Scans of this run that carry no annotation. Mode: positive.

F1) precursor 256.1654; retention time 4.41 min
mz,intensity
131.0003,5
152.0591,25
165.0682,48
166.0741,34
167.0824,100
168.0857,12

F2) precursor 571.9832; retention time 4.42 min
mz,intensity
89.0596,60
124.0789,37
133.0845,100
166.0875,56
177.1086,53
188.1027,40
203.0382,33
365.1072,29
395.1666,42
484.0054,28
571.9803,62

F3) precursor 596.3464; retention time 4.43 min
mz,intensity
126.0898,4
166.0860,4
343.1651,11
344.1687,35
345.1775,75
346.1834,21
470.2632,100
471.2687,29
593.3232,10
596.3517,19

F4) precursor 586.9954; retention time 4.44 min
mz,intensity
133.0867,4
343.1635,100
344.1709,12
464.2231,5
465.2200,6
466.2293,13
467.2410,14

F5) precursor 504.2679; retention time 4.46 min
mz,intensity
129.0684,6
131.0843,16
155.0840,26
173.0935,7
201.0895,19
235.0943,7
262.1562,15
263.1618,5
406.2507,7
422.2468,75
423.2477,27
424.2543,5
440.2573,30
441.2591,8
458.2679,7
468.2526,100
469.2553,37
470.2591,8
486.2625,52
487.2655,22
504.2744,45

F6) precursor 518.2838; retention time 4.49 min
mz,intensity
131.0838,4
143.0832,5
159.0787,21
169.0997,7
250.1568,5
262.1562,10
452.2576,16
453.2617,6
470.2709,4
482.2681,100
483.2716,35
484.2753,5
500.2783,52
501.2820,20
518.2892,41

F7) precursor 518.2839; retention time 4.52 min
mz,intensity
131.0837,7
141.0679,6
143.0837,4
159.0784,19
169.0983,6
171.1163,7
249.1110,5
262.1547,9
452.2577,14
453.2617,8
482.2684,100
483.2716,40
484.2749,8
500.2777,55
501.2823,16
502.2859,5
518.2894,42

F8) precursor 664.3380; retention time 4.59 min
mz,intensity
415.8518,7
466.2715,96
467.2739,38
470.2604,12
484.2824,100
485.2856,26
488.2789,11
489.2828,6
500.9100,7
502.2946,37
503.2968,10
622.0323,23
647.3443,11

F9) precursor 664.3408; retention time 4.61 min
mz,intensity
455.2890,6
466.2289,5
466.2770,50
467.2786,22
484.2842,65
485.2869,32
486.2934,9
488.2723,6
502.2904,15
503.3050,7
622.0286,25
646.3351,20
647.3318,5
664.3459,100

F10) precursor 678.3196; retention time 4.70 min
mz,intensity
171.1138,4
426.1900,6
444.1990,14
466.2730,15
467.2776,4
484.2838,56
485.2877,17
502.2937,100
503.2987,35
504.3034,7
678.3275,76

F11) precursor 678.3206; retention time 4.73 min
mz,intensity
171.1164,6
189.1263,4
426.1892,6
444.2007,18
445.2055,7
466.2723,15
467.2739,4
484.2820,52
485.2860,22
500.2808,4
502.2940,95
503.2985,32
504.2972,9
678.3265,100

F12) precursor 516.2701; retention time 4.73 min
mz,intensity
126.0190,5
187.1104,21
201.0892,10
219.0990,48
220.1035,7
249.1098,100
250.1123,12
262.1578,25
337.2495,7
462.2610,4
468.2475,5
482.2646,8
498.2614,29
499.2679,13
500.2777,28
501.2822,6
516.2733,38

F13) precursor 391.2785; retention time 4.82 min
mz,intensity
93.0670,24
95.0851,22
105.0678,29
107.0844,30
109.0990,18
119.0843,23
131.0836,28
133.0993,20
145.0992,55
147.1146,34
149.0950,15
149.1299,14
159.1158,30
161.1319,23
169.1014,13
171.1165,18
173.1308,26
185.1297,22
187.1478,14
199.1454,30
207.1363,22
213.1610,39
241.1924,13
261.1846,14
319.2412,12
337.2543,13
355.2603,100
356.2642,25

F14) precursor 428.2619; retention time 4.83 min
mz,intensity
121.1034,20
158.9615,20
159.1124,22
343.1520,22
355.2610,100
356.2701,27
374.9982,28
388.0798,21

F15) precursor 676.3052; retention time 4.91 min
mz,intensity
191.0684,5
233.1152,100
234.1176,15
500.2763,15
501.2808,8
676.3091,8

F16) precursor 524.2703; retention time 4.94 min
mz,intensity
462.2742,41
463.2785,20
466.2650,7
506.2653,27
507.2684,8
524.2769,100

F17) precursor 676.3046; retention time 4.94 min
mz,intensity
191.0710,4
233.1154,100
234.1191,15
466.2719,5
500.2776,29
501.2813,8
546.2625,11
558.2551,7
562.2139,6
563.2179,5
580.2277,6
581.2443,5
676.3025,12

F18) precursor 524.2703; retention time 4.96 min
mz,intensity
129.0988,6
233.1177,6
418.0609,5
462.2760,59
463.2786,21
464.2731,7
478.2324,8
484.2797,8
488.2446,6
506.2639,31
507.2666,13
524.2776,100

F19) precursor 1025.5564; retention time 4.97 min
mz,intensity
502.2922,22
503.3009,10
524.2766,100
525.2770,27
546.2650,4

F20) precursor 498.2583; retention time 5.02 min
mz,intensity
131.0831,7
171.1149,25
233.1156,5
262.1558,7
466.2733,100
467.2776,13
484.2837,43
485.2865,6

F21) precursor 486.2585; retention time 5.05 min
mz,intensity
173.0918,6
177.0517,52
178.0560,4
219.0993,100
220.1042,8
234.1062,5
250.1574,5
412.2193,5
431.2542,4
447.2713,5
468.2505,24
469.2544,7
486.2653,7

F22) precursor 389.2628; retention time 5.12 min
mz,intensity
93.0688,34
95.0832,36
105.0686,44
119.0846,37
131.0845,27
133.0988,41
143.0827,47
145.0992,48
147.1139,26
157.0993,33
159.1152,33
169.0990,30
171.1152,29
175.1090,27
183.1162,42
185.1306,34
197.1305,32
199.1466,29
209.1306,35
211.1455,35
215.1414,27
225.1612,40
227.1414,26
235.1451,26
317.2249,46
335.2365,78
353.2460,100
371.2566,33

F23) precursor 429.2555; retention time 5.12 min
mz,intensity
145.1000,3
181.0807,3
195.1001,3
209.1297,4
235.1377,3
249.1629,3
299.1910,4
335.2428,5
353.2494,7
366.0542,3
371.2539,3
372.2590,4
409.2119,4
427.2065,9
429.2591,100

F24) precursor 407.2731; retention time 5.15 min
mz,intensity
95.0846,21
105.0686,30
109.1009,18
133.1004,22
143.0838,25
145.0990,41
147.1153,28
157.0998,19
159.1147,27
163.1089,22
171.1145,23
183.1163,25
185.1294,21
197.1305,61
198.1347,20
199.1460,46
211.1454,21
213.1625,66
227.1400,31
231.1717,20
243.1356,93
244.1383,22
297.1833,20
307.2397,100
335.2344,52
336.2391,19
353.2457,81
354.2512,22

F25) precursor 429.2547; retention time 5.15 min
mz,intensity
105.0682,1
264.1847,2
307.2453,1
353.2473,3
409.2074,2
427.2193,1
429.2603,100

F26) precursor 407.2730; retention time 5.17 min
mz,intensity
105.0701,16
107.0840,16
109.0980,16
119.0850,31
143.0846,18
145.1002,45
147.1134,39
157.0985,39
159.1139,24
161.1299,16
163.1117,16
171.1151,43
183.1170,20
185.1292,18
191.1057,23
197.1307,44
199.1456,47
213.1613,65
225.1272,16
225.1614,19
243.1371,87
271.1694,18
285.1797,16
307.2398,100
308.2409,16
335.2352,52
353.2449,73
354.2487,18

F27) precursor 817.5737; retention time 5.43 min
mz,intensity
355.2619,94
356.2650,25
373.2722,100
374.2755,26
391.2833,4

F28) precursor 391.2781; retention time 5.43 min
mz,intensity
81.0688,17
93.0688,22
95.0843,29
105.0686,43
107.0846,31
109.0994,20
119.0837,54
121.0988,24
131.0847,23
133.0994,47
135.1157,21
143.0845,16
145.0990,57
147.1151,44
157.0990,25
159.1144,53
161.1303,30
171.1157,26
175.1460,17
185.1303,29
199.1463,27
213.1625,79
241.1919,15
245.1531,15
247.1664,16
259.1697,17
355.2611,100
356.2648,27

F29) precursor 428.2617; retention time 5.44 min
mz,intensity
355.2621,100
356.2649,27
373.2733,5

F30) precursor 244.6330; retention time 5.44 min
mz,intensity
81.0690,34
91.0536,21
93.0688,21
95.0846,17
97.9663,50
105.0688,28
107.0847,36
119.0836,18
131.0852,13
139.0057,12
145.0986,17
146.1055,13
147.1159,16
157.0997,16
169.0686,25
170.0754,38
175.0268,13
179.0808,12
183.0829,29
190.0953,12
196.0919,16
197.1052,37
203.0578,15
203.0992,15
206.1121,44
215.1174,45
224.1228,100
233.1268,32

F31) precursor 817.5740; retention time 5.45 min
mz,intensity
337.2515,4
355.2621,100
356.2653,25
373.2724,77
374.2761,21

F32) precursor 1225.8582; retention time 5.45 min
mz,intensity
355.2626,14
373.2725,51
374.2775,14
391.2857,7
799.5729,14
800.5771,7
817.5829,100
818.5885,50
819.5898,13

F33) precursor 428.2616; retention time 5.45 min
mz,intensity
337.2523,5
355.2619,100
356.2655,26
357.2681,5
373.2719,9

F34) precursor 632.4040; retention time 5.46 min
mz,intensity
355.2622,100
356.2650,27
357.2678,5
373.2715,54
374.2747,6
410.2521,5
419.2626,5
428.2690,5
428.7732,5
431.2747,8
447.2419,6
448.2475,4
465.2520,9
466.2498,5

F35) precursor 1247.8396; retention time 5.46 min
mz,intensity
431.2768,23
432.2837,5
818.5922,7
839.5657,100
840.5704,53
841.5684,18

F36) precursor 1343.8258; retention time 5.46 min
mz,intensity
431.2750,4
839.5649,100
840.5684,61
841.5729,15

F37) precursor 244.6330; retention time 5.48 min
mz,intensity
79.0532,28
81.0695,53
91.0540,23
93.0682,18
95.0835,36
97.9656,24
105.0680,34
107.0837,52
119.0837,23
130.0437,21
131.0830,22
143.0528,17
145.1004,31
152.0647,22
157.0147,17
167.0363,21
169.0673,33
170.0769,62
175.0260,16
177.0430,22
177.0830,30
185.0507,17
197.1033,37
203.0989,25
206.1116,36
215.1162,31
224.1227,100
233.1300,23

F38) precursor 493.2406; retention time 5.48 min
mz,intensity
355.2587,10
393.2118,4
411.2180,13
412.2267,4
429.2284,23
431.2764,16
435.2435,6
437.2419,5
447.2392,100
448.2436,27
453.2565,6
456.2458,6
457.2536,4
463.2348,9
465.2492,99
466.2511,24
467.2631,4
483.2626,23
484.2576,4

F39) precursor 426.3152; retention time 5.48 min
mz,intensity
93.0685,5
101.0590,5
105.0684,8
119.0828,5
121.0991,5
131.0842,5
145.0997,11
147.1146,10
159.1147,8
161.1301,15
173.1300,5
186.1369,9
199.1462,12
211.1490,7
213.1618,11
227.1379,6
239.1723,5
245.1510,17
254.1973,5
273.1843,7
287.2035,5
313.2165,6
355.2617,100
356.2650,31
373.2684,5
393.2144,9
411.2191,34
412.2186,7

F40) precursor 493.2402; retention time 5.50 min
mz,intensity
124.1130,6
131.0027,6
241.1919,7
301.1413,6
322.2719,6
341.3990,6
355.2646,11
372.2195,6
411.2214,9
412.2328,6
429.2251,25
430.2485,6
431.2758,13
435.2501,6
438.2592,6
447.2407,100
448.2440,31
449.2587,7
454.2703,6
465.2493,70
466.2560,33
467.2523,14
483.2651,20
493.2332,6

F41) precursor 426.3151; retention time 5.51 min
mz,intensity
119.0848,8
145.1034,7
159.1171,14
171.1125,7
185.1327,7
187.1447,7
199.1477,14
211.1481,10
213.1593,22
227.1361,9
227.1744,13
243.1703,6
246.1556,9
247.1646,13
254.2004,9
261.1817,14
273.1801,6
301.2124,10
337.2506,7
355.2610,100
356.2625,21
373.2736,8
393.2068,8
411.2185,23
412.2159,6

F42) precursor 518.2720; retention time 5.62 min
mz,intensity
395.2244,16
396.2282,11
413.2334,60
414.2370,14
431.2460,99
432.2499,27
433.2504,5
449.2569,81
450.2593,20
467.2668,100
468.2690,24

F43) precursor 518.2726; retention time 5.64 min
mz,intensity
395.2240,24
396.2296,7
397.2230,5
413.2355,34
414.2434,13
431.2446,71
432.2476,19
449.2563,70
450.2630,19
451.2500,5
467.2676,100
468.2720,30
516.2875,4

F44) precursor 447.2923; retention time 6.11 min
mz,intensity
98.0585,5
208.1701,5
306.2777,100
307.2818,30
308.2819,11
316.8818,5

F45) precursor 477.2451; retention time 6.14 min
mz,intensity
395.2259,12
396.2276,4
413.2365,24
414.2345,7
431.2453,62
432.2498,24
433.2476,5
449.2560,100
450.2591,28
451.2632,7
467.2666,18

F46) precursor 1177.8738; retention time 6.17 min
mz,intensity
357.2770,100
358.2803,25
375.2878,39
376.2903,10
393.2981,9
749.5721,5
785.5917,22
786.5967,12
787.5995,4

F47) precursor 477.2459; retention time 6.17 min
mz,intensity
395.2237,9
413.2357,25
414.2370,8
431.2450,75
432.2480,23
433.2524,6
449.2558,100
450.2604,25
451.2636,5
467.2640,13
468.2704,5

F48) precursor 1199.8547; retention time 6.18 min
mz,intensity
357.2782,5
415.2799,100
416.2836,24
417.2876,4
433.2894,26
434.2922,7
807.5748,33
808.5757,16
809.5781,4

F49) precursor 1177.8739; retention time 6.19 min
mz,intensity
357.2781,100
358.2828,20
375.2891,32
376.2929,13
393.2982,10
394.2984,6
785.5955,24
786.6108,6

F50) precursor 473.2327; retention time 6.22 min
mz,intensity
80.9476,15
82.0235,6
149.1344,5
386.9590,7
395.2205,17
413.2339,49
414.2373,11
415.2795,6
431.2450,82
432.2432,13
449.2544,100
450.2581,13
467.2720,22

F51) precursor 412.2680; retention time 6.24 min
mz,intensity
93.0712,8
135.1159,7
147.1147,13
149.1295,11
161.1312,8
175.1426,9
201.1594,8
221.1557,7
247.1646,8
255.0940,7
275.2007,8
357.2759,100
358.2850,16
367.1220,6
370.8820,12

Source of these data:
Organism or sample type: Homo sapiens
MS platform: maXis
Material: feces
Clinical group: Crohn's disease
Project: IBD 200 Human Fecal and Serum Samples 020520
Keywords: human, fecal, IBD
MassIVE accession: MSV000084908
